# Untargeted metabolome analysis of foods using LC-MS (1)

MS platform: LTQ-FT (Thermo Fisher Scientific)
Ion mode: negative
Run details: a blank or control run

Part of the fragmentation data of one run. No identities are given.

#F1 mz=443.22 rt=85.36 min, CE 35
176.89 14
235.14 15
299.31 11
339.42 16
353.39 52
355.27 14
359.27 12
369.42 51
372.27 19
375.35 19
381.34 12
386.81 15
387.52 100
388.46 18
389.19 44
396.61 12
397.42 42
398.35 42
400.21 10
407.77 16
425.30 53
426.26 26

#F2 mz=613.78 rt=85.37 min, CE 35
237.11 61
260.72 15
285.34 30
359.81 30
371.44 29
389.20 13
402.58 33
426.99 66
476.65 12
545.01 37
546.13 28
551.31 9
555.42 43
556.68 25
566.74 17
567.81 55
569.49 25
570.20 53
577.13 29
582.41 31
595.30 100
613.78 66

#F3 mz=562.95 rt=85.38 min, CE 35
201.19 9
227.01 12
277.94 14
281.85 22
299.84 10
401.00 8
414.35 11
439.30 9
448.40 15
462.56 17
483.46 26
503.47 8
505.23 8
507.26 39
509.42 16
516.40 57
517.35 36
518.26 9
519.43 21
524.30 23
545.42 100
563.09 11

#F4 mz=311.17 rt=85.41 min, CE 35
170.05 4
183.03 100
183.95 19
185.11 2
197.06 8
198.01 2
225.30 2
239.20 5
240.26 4
242.88 2
247.26 5
249.27 15
253.24 4
265.26 3
267.25 24
269.26 3
279.34 2
283.40 4
293.31 68
294.47 2
295.26 2
311.28 15

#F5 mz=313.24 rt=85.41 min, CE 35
172.09 5
180.99 6
183.15 22
185.05 9
197.31 20
199.21 14
200.17 4
211.23 6
213.17 6
229.15 3
239.24 4
245.16 5
248.33 3
251.21 33
253.25 18
263.36 3
265.31 4
267.24 10
269.19 45
277.36 9
285.28 7
295.19 100

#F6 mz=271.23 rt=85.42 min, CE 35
131.14 6
161.19 3
204.98 3
209.11 8
211.35 5
214.91 4
225.25 32
226.43 3
227.14 17
234.97 11
243.18 4
253.17 100
255.24 13

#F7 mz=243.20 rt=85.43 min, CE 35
74.89 5
92.98 5
111.08 4
115.36 2
144.06 7
149.33 2
160.73 6
179.16 3
181.18 31
182.99 6
197.09 27
199.26 82
201.30 8
203.22 3
211.12 7
215.58 4
225.18 100
225.85 48
227.24 26

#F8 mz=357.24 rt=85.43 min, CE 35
315.31 3
341.28 100
343.20 7

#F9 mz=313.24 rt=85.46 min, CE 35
123.94 2
172.93 2
183.17 12
184.13 2
185.02 9
186.02 5
197.20 18
199.19 17
228.08 3
233.37 2
249.28 5
251.27 14
253.29 19
255.08 4
265.39 3
267.27 13
269.24 33
277.35 3
295.23 100
297.03 10

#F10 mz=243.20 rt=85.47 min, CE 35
85.16 3
92.78 8
129.10 3
141.31 4
181.12 8
183.33 4
185.11 6
197.36 38
199.21 40
207.04 10
215.27 2
225.08 100
225.97 47
227.17 32
243.21 7

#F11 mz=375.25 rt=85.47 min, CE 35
151.04 4
155.04 4
200.85 4
203.20 5
243.18 5
245.39 5
253.41 2
291.04 2
294.59 5
311.52 8
313.50 3
329.15 15
331.31 8
334.07 2
338.96 7
343.33 44
347.72 2
357.28 100
359.09 10
360.24 3
366.09 7

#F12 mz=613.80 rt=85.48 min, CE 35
279.01 13
284.15 27
315.28 9
341.20 9
347.10 24
357.23 6
471.40 16
541.53 9
543.22 31
551.77 90
553.36 22
567.01 34
568.07 20
570.20 12
573.36 26
577.32 31
578.97 26
583.03 12
595.14 100
595.88 67
599.07 20
599.73 25

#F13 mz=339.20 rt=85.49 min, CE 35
183.01 21
184.11 5
196.93 4
225.04 2
271.13 2
295.23 3
321.31 100
323.23 21

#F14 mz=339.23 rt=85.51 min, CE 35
169.67 2
182.99 15
184.04 2
253.23 2
295.17 4
321.27 100
323.30 14

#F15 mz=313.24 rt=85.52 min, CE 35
183.15 12
184.90 9
197.11 34
199.23 27
211.21 4
213.25 5
241.24 2
251.32 29
252.94 6
253.62 4
257.03 3
267.28 7
269.18 43
269.99 7
271.25 3
283.02 3
293.31 5
294.68 10
295.38 100
297.20 8
299.14 2
313.29 5

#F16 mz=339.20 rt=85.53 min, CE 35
183.02 20
295.11 3
321.28 100
321.95 3
323.36 20

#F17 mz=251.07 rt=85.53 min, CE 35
93.05 6
149.04 3
157.13 5
169.52 3
179.23 9
180.99 10
183.19 36
185.04 2
188.58 6
189.21 8
193.46 6
195.32 9
207.67 22
209.18 70
214.92 9
215.84 3
221.22 5
222.25 8
223.30 38
233.04 26
234.74 6
251.15 100

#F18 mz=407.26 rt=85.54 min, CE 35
311.02 2
343.08 3
389.30 100

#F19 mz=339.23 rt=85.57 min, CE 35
183.06 19
184.07 4
295.42 3
303.29 3
321.23 100
323.39 17

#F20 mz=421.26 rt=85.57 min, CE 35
152.87 11
241.26 7
249.18 3
273.15 5
300.25 8
306.91 4
313.35 4
321.34 9
325.34 18
335.52 3
339.31 36
341.50 4
357.41 87
374.99 14
377.17 8
378.12 3
385.20 5
386.30 18
389.32 6
392.22 4
403.27 100
404.08 10

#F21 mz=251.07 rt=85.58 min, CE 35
96.78 19
121.06 3
124.95 12
129.90 5
137.27 4
146.28 16
148.69 4
155.11 4
179.29 9
183.15 67
193.06 10
195.23 29
196.99 8
207.37 15
209.28 89
214.99 6
215.98 5
222.12 10
223.19 13
233.09 77
235.12 8
251.22 100

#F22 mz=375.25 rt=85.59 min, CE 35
186.99 2
253.27 2
284.90 6
293.18 5
303.50 5
321.45 2
329.09 13
329.91 3
331.36 11
332.31 8
333.11 6
334.13 2
339.02 10
343.15 11
344.79 4
355.23 4
356.77 22
357.40 100
359.23 3
361.63 8

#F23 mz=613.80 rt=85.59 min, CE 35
237.15 10
282.15 25
331.26 19
385.18 22
385.87 8
456.98 14
505.64 25
527.65 14
541.40 23
549.31 14
552.06 9
562.32 10
567.29 10
568.17 9
568.85 9
570.17 13
577.37 31
579.80 34
595.27 100
596.21 27
599.14 30
613.56 17

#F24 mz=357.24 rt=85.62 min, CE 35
201.09 3
215.08 3
229.16 3
283.37 2
285.23 4
299.16 3
313.22 4
321.37 2
323.32 13
339.35 100
341.29 12

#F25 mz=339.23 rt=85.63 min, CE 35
182.99 27
184.03 5
197.02 6
245.36 2
261.67 2
275.38 2
295.25 6
321.30 100
322.24 3
323.32 23
339.11 4

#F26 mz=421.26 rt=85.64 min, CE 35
153.07 6
199.08 5
258.26 8
262.94 4
321.33 3
323.11 5
325.31 22
327.46 5
339.31 37
340.56 8
341.54 6
353.02 3
357.27 28
374.97 18
377.67 8
381.40 4
385.49 4
389.05 2
403.26 100
403.94 3
415.18 2

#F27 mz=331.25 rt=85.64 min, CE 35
166.72 2
231.10 2
235.04 3
251.30 6
269.32 2
283.28 3
285.15 3
287.06 8
297.23 5
313.23 100
313.98 6

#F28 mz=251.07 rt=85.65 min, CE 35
96.73 18
108.83 6
152.90 8
169.16 14
175.14 7
177.18 6
181.18 16
183.22 33
189.14 9
191.37 7
195.12 48
205.31 15
206.14 8
207.12 30
209.13 40
214.84 11
222.01 7
223.17 6
224.34 28
233.32 31
235.03 18
251.23 100

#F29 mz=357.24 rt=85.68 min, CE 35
215.13 3
229.14 4
243.20 2
271.18 3
285.27 4
297.38 4
299.19 3
313.24 3
321.08 3
323.29 10
338.62 3
339.28 100
340.18 2
341.23 13

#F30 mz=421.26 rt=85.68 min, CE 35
152.28 8
198.97 4
277.15 3
286.91 8
290.33 5
294.88 7
321.23 8
325.15 43
325.76 3
333.29 6
339.34 36
349.70 9
357.41 34
361.27 4
365.36 9
375.07 27
377.03 5
385.33 9
386.23 9
402.86 40
403.49 100
404.12 3

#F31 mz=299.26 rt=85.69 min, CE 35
92.98 4
143.16 7
161.96 4
171.09 7
213.10 4
221.32 4
225.28 26
226.92 5
237.24 14
250.91 4
253.36 34
254.42 5
255.23 84
255.96 3
261.94 5
263.19 21
264.01 17
267.12 4
280.52 11
281.31 100
283.15 35
284.59 5

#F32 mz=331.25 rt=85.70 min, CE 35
123.01 3
177.08 2
197.27 2
251.24 5
269.40 10
285.12 3
287.43 10
295.24 13
303.07 8
313.30 100
315.38 2

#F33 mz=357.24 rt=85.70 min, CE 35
286.33 2
323.26 2
341.28 100
343.22 8

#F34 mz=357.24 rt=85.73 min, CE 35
215.13 4
229.22 2
243.20 3
257.32 5
271.22 2
285.24 5
297.28 2
299.37 2
313.35 3
315.34 3
321.24 2
323.27 11
339.27 100
341.30 15

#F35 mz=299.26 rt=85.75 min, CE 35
93.00 6
114.97 3
184.94 10
186.12 2
197.10 2
223.11 5
225.13 7
227.28 3
236.19 4
237.26 9
238.80 8
253.35 33
255.20 22
256.25 5
261.90 12
262.88 6
263.75 21
268.11 4
279.14 9
281.21 100
282.09 3
283.18 28

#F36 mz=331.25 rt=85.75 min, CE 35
217.15 2
251.34 4
269.38 4
284.97 5
295.12 3
313.30 100
316.51 5
317.43 2

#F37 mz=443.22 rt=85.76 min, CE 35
172.93 18
263.62 10
269.16 8
277.34 9
279.18 10
313.45 13
337.22 50
352.95 16
355.14 21
387.47 100
389.40 15
397.52 21
398.48 10
401.53 17
406.49 22
407.23 13
410.45 8
415.36 9
424.92 80
425.53 15
426.27 11
433.59 9

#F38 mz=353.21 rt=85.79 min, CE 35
259.15 19
282.43 2
307.14 3
309.34 6
317.18 4
335.22 100
336.48 11
337.26 15

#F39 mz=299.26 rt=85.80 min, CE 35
113.20 5
124.88 4
128.81 6
129.96 5
185.19 16
197.20 9
200.01 10
205.09 3
227.13 5
231.09 8
237.31 18
238.56 5
253.29 51
255.26 46
256.34 6
261.99 6
263.17 33
264.08 17
271.28 5
281.19 100
283.32 55
284.31 12

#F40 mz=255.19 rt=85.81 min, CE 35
97.01 2
128.91 5
157.02 4
171.12 5
183.17 7
189.36 3
193.09 4
194.98 2
197.52 3
209.30 4
211.27 100
227.18 6
237.18 91
238.16 9
240.05 3

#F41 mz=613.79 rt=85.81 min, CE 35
264.19 16
360.13 21
366.69 11
390.96 28
409.04 20
415.27 23
417.13 44
471.26 37
481.83 12
511.31 9
540.72 14
546.35 9
552.37 20
554.21 28
557.56 11
560.33 25
567.32 8
576.24 58
577.38 12
587.03 10
595.27 100
596.20 23

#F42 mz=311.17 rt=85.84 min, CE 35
170.03 3
183.03 100
184.05 22
197.07 10
198.05 5
211.08 4
212.15 4
223.37 2
227.35 3
240.11 3
243.24 4
247.29 4
249.17 21
253.29 3
267.15 12
283.65 2
293.13 59
311.21 19

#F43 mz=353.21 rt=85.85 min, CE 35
225.87 2
259.28 12
275.45 4
285.35 2
305.46 2
309.26 4
319.46 3
335.25 100
336.43 3
337.30 31

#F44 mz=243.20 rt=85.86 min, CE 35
92.79 4
95.01 4
123.14 3
139.40 3
162.89 4
181.23 5
183.20 3
197.08 24
199.15 28
207.19 4
210.96 5
225.16 100
225.97 15
227.17 8

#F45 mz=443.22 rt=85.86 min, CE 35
184.80 7
229.07 14
259.35 9
321.27 11
327.51 12
337.38 10
339.26 8
353.13 31
355.44 8
367.50 7
385.22 8
387.43 66
389.37 16
390.49 12
397.35 17
398.26 14
399.13 27
407.34 25
415.58 7
423.43 19
425.20 100
426.08 11

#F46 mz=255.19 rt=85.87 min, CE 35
139.30 3
154.14 2
157.15 7
171.25 3
183.36 15
187.15 2
193.22 3
208.84 2
211.19 58
213.09 3
219.19 3
237.11 100
237.96 4
239.18 2

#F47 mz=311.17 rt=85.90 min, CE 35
170.10 3
182.98 100
184.02 30
196.93 9
197.92 6
211.10 3
211.93 2
225.12 2
239.20 4
240.18 2
243.27 4
247.31 2
249.30 19
267.19 19
268.06 3
281.33 3
283.38 2
293.23 55
311.20 21

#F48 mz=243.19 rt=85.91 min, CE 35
75.01 2
93.08 5
94.90 5
113.17 4
123.20 3
145.14 3
159.16 3
167.19 11
174.74 6
181.11 22
185.10 7
197.10 20
199.11 16
200.06 3
201.22 6
206.93 2
215.05 5
223.06 4
225.23 100
226.09 6
227.11 12

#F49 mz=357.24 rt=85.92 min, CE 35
313.07 2
341.33 100
343.30 4

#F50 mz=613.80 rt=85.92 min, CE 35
185.04 7
187.18 6
285.39 28
375.35 14
389.45 17
406.99 15
437.20 6
440.42 53
456.46 10
478.20 16
482.82 12
517.52 30
531.17 13
539.61 11
545.14 30
567.24 9
570.79 6
576.06 10
583.16 12
594.23 21
595.35 100
596.27 29

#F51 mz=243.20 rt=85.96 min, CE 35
75.07 4
92.88 6
165.07 6
166.95 4
169.35 6
174.91 5
181.04 12
183.12 7
184.85 5
186.80 3
197.15 67
199.02 40
201.07 5
202.79 2
207.30 9
213.13 3
215.07 4
223.00 6
225.11 100
226.02 34
227.13 20

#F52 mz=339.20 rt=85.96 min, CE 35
169.86 5
183.11 34
275.28 2
321.24 100
322.04 4
323.26 23

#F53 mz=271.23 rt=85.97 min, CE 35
92.95 8
109.19 2
177.12 5
197.32 3
202.66 5
208.96 4
225.22 10
227.17 41
235.08 2
243.20 6
251.39 3
253.22 100
255.22 10

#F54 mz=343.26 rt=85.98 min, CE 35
269.19 2
270.41 3
275.12 3
281.01 3
285.37 4
299.09 3
307.47 3
308.99 2
311.26 6
325.22 100
326.21 3
327.31 12

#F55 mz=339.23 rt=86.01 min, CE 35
183.02 40
184.00 5
196.98 4
271.11 3
277.21 2
281.26 2
294.96 4
321.36 100
323.33 22
339.22 6

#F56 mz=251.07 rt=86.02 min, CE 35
85.21 5
128.97 6
139.22 4
141.23 3
148.63 2
169.16 7
171.14 4
179.88 6
183.22 23
194.99 53
207.07 48
209.21 33
212.81 8
214.84 14
222.02 8
223.34 4
233.12 56
233.95 2
234.92 6
236.17 5
251.14 100

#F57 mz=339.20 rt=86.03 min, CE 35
182.98 27
184.12 2
197.10 2
271.09 3
295.12 5
321.26 100
323.36 17
324.34 2
339.28 7

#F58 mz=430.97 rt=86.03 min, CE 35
147.95 11
150.99 11
168.94 72
281.12 16
285.07 16
312.38 14
328.09 17
339.13 17
341.03 16
357.61 18
363.27 15
369.36 12
384.21 11
385.31 25
386.43 24
387.18 36
389.55 10
395.14 63
399.19 23
412.97 100
414.03 26
415.26 11

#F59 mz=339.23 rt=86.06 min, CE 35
170.01 3
183.04 31
183.86 2
196.92 3
245.39 3
277.23 4
295.23 6
303.03 3
321.23 100
321.93 5
323.24 20
339.22 3

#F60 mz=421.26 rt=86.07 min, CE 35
152.90 18
154.93 4
241.08 10
267.07 4
321.31 4
323.58 5
325.39 47
328.88 8
333.33 6
339.35 32
341.04 16
343.10 5
357.36 30
359.43 5
367.30 4
374.59 9
375.27 16
377.32 24
389.65 5
392.97 6
403.27 100
404.34 9
